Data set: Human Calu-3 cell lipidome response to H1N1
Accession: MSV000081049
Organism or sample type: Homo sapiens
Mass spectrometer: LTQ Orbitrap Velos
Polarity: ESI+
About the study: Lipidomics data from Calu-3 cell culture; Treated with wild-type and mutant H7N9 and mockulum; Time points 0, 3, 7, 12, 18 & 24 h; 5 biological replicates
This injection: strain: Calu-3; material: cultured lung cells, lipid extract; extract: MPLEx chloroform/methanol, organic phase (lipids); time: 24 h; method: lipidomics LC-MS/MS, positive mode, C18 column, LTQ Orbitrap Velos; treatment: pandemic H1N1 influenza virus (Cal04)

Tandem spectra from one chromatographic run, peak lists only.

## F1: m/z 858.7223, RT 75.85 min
(183.995,1000)|(184.969,176)|(186.026,74)|(601.640,44)|(675.635,71)|(717.690,60)|(840.018,72)|(841.420,257)

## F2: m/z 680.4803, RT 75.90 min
(263.270,67)|(425.432,91)|(498.414,78)|(512.249,73)|(530.644,65)|(560.482,71)|(568.458,151)|(617.531,70)|(620.359,202)|(621.677,86)|(622.474,75)|(624.471,478)|(635.452,146)|(636.469,109)|(638.715,87)|(639.469,68)|(644.314,64)|(648.154,97)|(661.896,76)|(662.529,736)|(663.532,1000)|(671.315,129)

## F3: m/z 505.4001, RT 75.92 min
(184.136,41)|(379.272,52)|(417.235,63)|(418.181,43)|(429.391,63)|(441.335,46)|(445.203,153)|(446.418,51)|(447.399,123)|(461.762,67)|(463.221,42)|(470.468,60)|(487.443,1000)|(488.414,478)|(489.341,71)|(496.777,225)|(497.530,49)

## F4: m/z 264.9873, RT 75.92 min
(221.992,92)|(222.976,1000)|(223.978,471)|(224.979,182)|(241.987,46)|(264.986,402)

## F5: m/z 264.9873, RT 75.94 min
(123.127,62)|(137.151,70)|(181.059,98)|(191.201,53)|(203.016,44)|(205.262,56)|(206.108,92)|(207.039,48)|(209.176,118)|(218.265,45)|(219.214,92)|(223.124,83)|(229.290,43)|(236.203,42)|(246.251,186)|(247.203,1000)|(248.148,121)

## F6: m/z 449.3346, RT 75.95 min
(141.145,70)|(142.110,138)|(178.997,60)|(289.134,132)|(290.200,177)|(291.252,206)|(307.164,67)|(308.117,70)|(309.261,93)|(349.951,58)|(363.381,65)|(389.088,545)|(390.112,174)|(391.224,232)|(392.253,61)|(405.704,137)|(407.368,190)|(413.334,78)|(417.312,71)|(431.337,1000)|(432.255,344)|(433.188,103)

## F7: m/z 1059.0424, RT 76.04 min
(378.163,239)|(389.091,248)|(568.826,197)|(719.773,174)|(735.023,186)|(806.788,208)|(854.742,436)|(869.397,623)|(871.262,177)|(880.802,329)|(903.259,273)|(913.621,1000)|(986.828,673)|(1003.058,632)|(1010.055,288)|(1013.798,273)|(1016.174,414)|(1021.788,414)|(1024.139,625)|(1026.060,374)|(1040.965,519)|(1041.889,550)

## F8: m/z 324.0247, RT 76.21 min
(264.028,1000)|(264.954,465)|(266.079,60)|(268.268,44)|(305.374,147)|(306.231,253)|(307.201,49)

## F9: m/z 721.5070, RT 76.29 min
(184.047,1000)|(185.058,102)|(465.479,40)|(483.426,51)|(581.616,42)|(594.519,99)|(595.419,103)|(643.291,70)|(650.752,42)|(661.426,195)|(662.501,55)|(663.404,92)|(677.516,58)|(679.555,45)|(689.488,63)|(702.958,173)|(703.642,287)|(704.537,113)

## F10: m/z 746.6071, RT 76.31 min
(184.004,1000)|(547.402,140)|(605.707,293)|(728.263,80)|(729.448,121)

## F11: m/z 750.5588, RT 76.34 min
(184.073,1000)|(185.077,210)|(186.078,55)|(387.287,76)|(398.994,56)|(399.996,41)|(400.996,105)

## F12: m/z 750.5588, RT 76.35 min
(184.013,845)|(185.112,76)|(269.286,88)|(330.172,80)|(364.318,192)|(387.453,101)|(390.333,481)|(479.435,84)|(551.585,88)|(626.373,87)|(629.526,101)|(636.415,81)|(669.772,87)|(689.731,90)|(690.603,215)|(691.837,327)|(692.539,128)|(707.635,204)|(732.493,1000)|(733.640,395)|(741.360,217)|(744.475,119)

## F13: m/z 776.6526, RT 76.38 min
(184.000,1000)|(185.137,106)|(385.326,52)|(415.380,42)|(517.856,47)|(552.511,43)|(591.509,58)|(663.976,40)|(714.614,46)|(716.379,54)|(717.386,70)|(746.163,85)|(758.630,225)|(759.718,49)|(760.457,69)|(767.665,129)

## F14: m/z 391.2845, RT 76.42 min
(113.121,316)|(148.980,872)|(166.980,141)|(261.027,214)|(279.131,1000)|(373.214,46)

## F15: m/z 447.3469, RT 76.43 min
(85.106,133)|(141.105,733)|(149.017,57)|(289.129,1000)|(307.169,368)|(387.155,43)|(429.390,110)|(430.318,65)|(431.151,42)

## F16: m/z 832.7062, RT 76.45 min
(183.985,1000)|(184.994,139)|(185.999,157)|(355.130,85)|(814.366,161)|(815.551,87)

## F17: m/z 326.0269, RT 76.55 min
(223.978,58)|(224.979,331)|(266.005,412)|(266.989,1000)

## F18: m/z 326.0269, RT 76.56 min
(265.119,62)|(265.986,1000)|(266.951,337)|(307.192,64)|(308.259,108)|(309.195,53)

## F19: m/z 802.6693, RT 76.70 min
(183.984,1000)|(784.819,62)

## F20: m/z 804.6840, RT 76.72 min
(184.039,1000)|(185.071,63)|(591.506,46)|(787.552,42)

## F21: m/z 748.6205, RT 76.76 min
(184.021,1000)|(184.997,79)|(364.313,73)|(385.373,46)|(607.657,53)|(688.224,55)|(690.648,72)|(712.996,58)|(729.798,75)|(730.657,188)|(731.704,63)

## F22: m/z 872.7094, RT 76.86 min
(184.015,1000)|(185.150,47)|(325.213,45)|(492.421,71)|(575.650,65)|(601.526,59)|(687.810,60)|(731.881,44)|(784.862,41)|(811.951,94)|(814.723,54)|(837.826,61)|(854.769,284)|(855.828,337)

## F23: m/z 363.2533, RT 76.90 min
(99.095,270)|(148.963,276)|(195.196,95)|(247.073,1000)|(265.231,247)|(301.297,48)|(303.027,428)|(304.084,80)|(305.076,199)|(307.205,97)|(317.223,98)|(319.225,61)|(321.126,72)|(327.333,60)|(345.330,582)|(346.241,112)

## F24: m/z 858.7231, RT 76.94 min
(184.024,1000)|(184.966,223)|(186.096,79)|(594.570,60)|(841.251,247)|(842.055,53)

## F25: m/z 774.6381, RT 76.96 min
(183.956,1000)|(739.056,43)|(756.704,125)

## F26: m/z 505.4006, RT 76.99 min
(403.455,62)|(419.787,42)|(431.403,54)|(441.687,53)|(445.227,227)|(446.233,60)|(447.257,165)|(459.407,125)|(463.372,86)|(469.499,63)|(475.087,40)|(487.404,1000)|(488.418,260)|(489.220,43)|(496.699,132)

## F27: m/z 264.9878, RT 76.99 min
(221.992,94)|(222.976,1000)|(223.978,479)|(224.978,186)|(247.972,45)|(264.987,708)

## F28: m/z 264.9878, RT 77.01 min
(123.125,69)|(125.130,65)|(139.163,42)|(149.065,81)|(177.226,51)|(181.089,129)|(191.160,43)|(193.222,57)|(205.176,182)|(205.988,79)|(207.092,98)|(208.160,50)|(209.077,111)|(219.231,108)|(221.244,57)|(223.142,106)|(229.273,56)|(237.227,45)|(247.295,1000)|(248.171,111)

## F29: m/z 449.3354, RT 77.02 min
(141.166,123)|(289.168,51)|(290.335,158)|(291.182,161)|(308.225,72)|(309.283,81)|(337.393,50)|(340.358,46)|(364.351,41)|(365.105,50)|(375.235,62)|(389.182,310)|(391.261,191)|(392.412,44)|(393.352,45)|(406.263,49)|(414.270,58)|(420.767,54)|(431.301,1000)|(432.303,283)|(433.062,84)|(441.134,69)

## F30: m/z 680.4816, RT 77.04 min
(325.294,63)|(423.396,110)|(485.170,69)|(512.653,60)|(520.256,59)|(603.480,61)|(608.625,62)|(620.252,176)|(621.435,90)|(622.376,84)|(623.268,94)|(624.513,584)|(635.496,113)|(637.255,61)|(638.674,83)|(642.526,54)|(644.725,60)|(645.454,74)|(648.611,99)|(662.385,1000)|(663.512,878)|(671.387,128)

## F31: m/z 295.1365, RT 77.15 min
(137.157,41)|(179.098,86)|(181.042,40)|(207.031,123)|(225.066,74)|(233.008,43)|(235.080,180)|(237.090,167)|(239.215,102)|(249.125,143)|(253.149,141)|(259.194,70)|(263.234,74)|(267.330,60)|(277.166,1000)|(278.201,192)

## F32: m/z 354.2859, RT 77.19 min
(118.135,62)|(175.108,1000)|(183.177,52)|(224.268,46)|(255.261,51)|(258.146,63)|(267.024,425)|(291.302,40)|(294.180,91)|(296.049,96)|(308.194,77)|(309.328,41)|(322.310,61)|(324.265,46)|(336.252,907)|(337.260,960)

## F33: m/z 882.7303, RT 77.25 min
(183.958,1000)|(599.755,86)|(600.754,46)|(616.696,88)|(822.799,58)|(823.818,106)|(840.619,41)|(864.177,65)|(865.054,57)

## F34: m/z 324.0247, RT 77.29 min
(263.036,75)|(263.942,1000)|(264.891,392)|(305.292,59)|(306.202,121)|(307.153,75)

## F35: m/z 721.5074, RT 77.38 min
(183.981,1000)|(185.039,108)|(283.162,49)|(498.342,48)|(595.324,99)|(597.788,56)|(661.463,166)|(663.089,91)|(677.639,51)|(685.345,70)|(686.582,55)|(691.692,137)|(702.785,124)|(703.591,338)|(711.943,56)

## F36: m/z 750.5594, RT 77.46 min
(183.969,1000)|(185.059,153)|(186.109,78)|(364.314,274)|(387.321,159)|(390.269,232)|(392.342,118)|(521.033,74)|(537.391,72)|(625.677,87)|(674.643,74)|(689.905,120)|(690.796,234)|(691.871,667)|(692.508,125)|(707.383,184)|(708.970,98)|(714.912,107)|(731.740,285)|(732.593,558)|(733.566,231)|(734.857,99)

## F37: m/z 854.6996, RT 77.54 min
(184.004,1000)|(572.613,75)|(626.667,47)|(652.502,45)|(769.840,41)|(794.717,170)|(795.812,823)|(819.797,62)|(837.349,315)

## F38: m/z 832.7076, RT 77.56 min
(184.044,1000)|(185.026,203)|(186.061,55)|(355.094,50)|(814.596,137)|(815.833,132)|(823.995,43)

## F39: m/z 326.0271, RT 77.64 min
(223.978,59)|(224.979,331)|(266.005,417)|(266.989,1000)

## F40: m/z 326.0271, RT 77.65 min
(265.043,50)|(265.982,1000)|(266.957,337)|(307.233,66)|(308.278,118)|(309.204,60)

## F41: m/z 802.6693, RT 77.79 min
(184.025,1000)|(784.611,67)

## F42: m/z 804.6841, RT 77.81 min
(184.013,1000)|(787.604,57)

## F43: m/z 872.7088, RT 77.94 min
(183.986,1000)|(492.380,42)|(575.599,42)|(599.594,46)|(687.736,64)|(812.586,54)|(813.821,46)|(815.083,40)|(854.769,82)|(855.718,302)

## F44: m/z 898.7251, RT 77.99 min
(183.969,822)|(291.261,52)|(423.425,73)|(464.454,174)|(492.440,51)|(573.579,66)|(599.556,364)|(601.620,224)|(615.314,75)|(699.567,82)|(700.641,83)|(786.779,78)|(838.701,144)|(840.153,202)|(862.206,53)|(863.042,67)|(863.895,101)|(868.809,72)|(880.088,291)|(880.904,410)|(881.745,1000)|(882.873,84)

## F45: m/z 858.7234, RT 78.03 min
(183.999,1000)|(185.054,150)|(186.022,93)|(799.902,45)|(840.811,125)|(841.520,177)

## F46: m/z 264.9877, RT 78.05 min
(221.992,79)|(222.976,1000)|(223.978,453)|(224.979,144)|(247.972,48)|(264.987,765)

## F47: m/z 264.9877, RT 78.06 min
(123.090,64)|(135.088,131)|(137.068,83)|(149.041,94)|(176.145,63)|(177.186,68)|(180.999,165)|(204.182,103)|(205.092,174)|(206.068,85)|(207.077,177)|(208.107,83)|(209.085,141)|(219.269,210)|(221.019,131)|(222.122,137)|(223.113,148)|(229.177,74)|(230.213,71)|(246.210,203)|(247.233,1000)|(248.173,117)

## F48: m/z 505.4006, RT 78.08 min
(363.356,41)|(411.262,61)|(417.347,56)|(429.331,62)|(431.194,47)|(435.449,41)|(445.152,366)|(446.269,102)|(447.325,222)|(459.555,88)|(460.561,46)|(461.422,50)|(462.425,40)|(463.499,120)|(469.416,59)|(470.340,74)|(473.377,46)|(475.308,46)|(487.371,1000)|(488.438,412)|(489.287,69)|(496.813,258)

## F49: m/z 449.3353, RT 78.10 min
(141.064,48)|(179.032,48)|(267.243,37)|(289.266,53)|(290.081,76)|(291.194,83)|(337.057,38)|(373.346,39)|(387.254,39)|(389.185,240)|(391.199,174)|(392.071,51)|(393.433,38)|(403.172,50)|(406.252,41)|(408.331,44)|(421.357,42)|(430.511,68)|(431.361,640)|(432.355,133)|(433.364,44)|(449.335,1000)

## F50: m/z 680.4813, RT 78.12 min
(220.099,76)|(476.401,67)|(495.461,126)|(506.399,136)|(520.525,68)|(551.700,83)|(567.608,72)|(579.754,66)|(619.855,150)|(620.510,82)|(622.422,234)|(623.882,114)|(624.617,191)|(626.348,93)|(635.459,111)|(636.091,72)|(638.460,133)|(644.521,179)|(648.642,165)|(662.502,1000)|(663.445,644)|(672.043,80)

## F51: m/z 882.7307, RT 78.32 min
(183.969,1000)|(508.540,51)|(592.545,42)|(599.654,180)|(600.654,44)|(614.623,54)|(626.610,84)|(797.732,54)|(822.648,176)|(823.682,208)|(864.405,138)|(865.481,58)

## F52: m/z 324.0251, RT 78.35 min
(222.976,185)|(264.003,445)|(264.987,1000)

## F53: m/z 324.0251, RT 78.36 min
(263.887,1000)|(264.916,552)|(268.214,79)|(280.270,53)|(305.225,103)|(306.166,228)

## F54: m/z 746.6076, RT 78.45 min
(183.996,1000)|(547.466,129)|(605.699,263)|(686.523,44)|(703.664,60)|(728.029,80)|(728.725,86)|(729.699,68)

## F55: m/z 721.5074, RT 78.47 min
(184.109,1000)|(419.446,53)|(493.414,68)|(534.479,81)|(580.728,76)|(595.466,108)|(614.898,62)|(661.490,229)|(662.534,41)|(663.205,69)|(677.121,43)|(689.487,50)|(702.977,254)|(703.845,233)|(704.719,77)

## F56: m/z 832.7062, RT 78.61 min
(183.990,1000)|(184.997,251)|(186.084,93)|(355.194,56)|(747.494,41)|(772.378,66)|(773.733,51)|(814.760,81)|(815.760,49)

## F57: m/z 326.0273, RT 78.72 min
(265.029,92)|(265.986,1000)|(266.984,341)|(307.301,52)|(308.242,105)|(309.248,45)

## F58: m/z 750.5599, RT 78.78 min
(184.073,1000)|(185.077,221)|(186.078,75)|(387.289,69)|(398.994,78)|(399.996,76)|(400.997,173)

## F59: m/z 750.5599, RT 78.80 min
(184.018,1000)|(184.990,346)|(185.993,87)|(364.211,98)|(479.554,71)|(565.678,77)|(618.482,67)|(649.894,70)|(667.516,79)|(690.012,197)|(690.959,200)|(692.033,577)|(692.847,134)|(704.418,96)|(705.884,140)|(707.726,378)|(714.436,102)|(731.857,186)|(732.554,351)|(733.262,285)|(734.067,71)|(735.055,92)

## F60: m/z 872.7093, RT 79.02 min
(183.961,1000)|(464.457,61)|(492.419,53)|(575.487,83)|(599.645,69)|(687.796,77)|(812.553,151)|(813.643,82)|(853.791,76)|(855.036,178)|(855.801,263)|(856.901,41)

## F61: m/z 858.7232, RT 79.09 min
(183.973,1000)|(185.067,161)|(186.072,47)|(601.503,41)|(798.676,49)|(799.703,46)|(840.734,54)|(841.556,122)

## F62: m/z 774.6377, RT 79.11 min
(183.992,1000)|(756.608,82)

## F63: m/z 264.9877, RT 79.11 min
(221.992,83)|(222.976,1000)|(223.978,507)|(224.979,178)|(247.972,45)|(264.987,782)
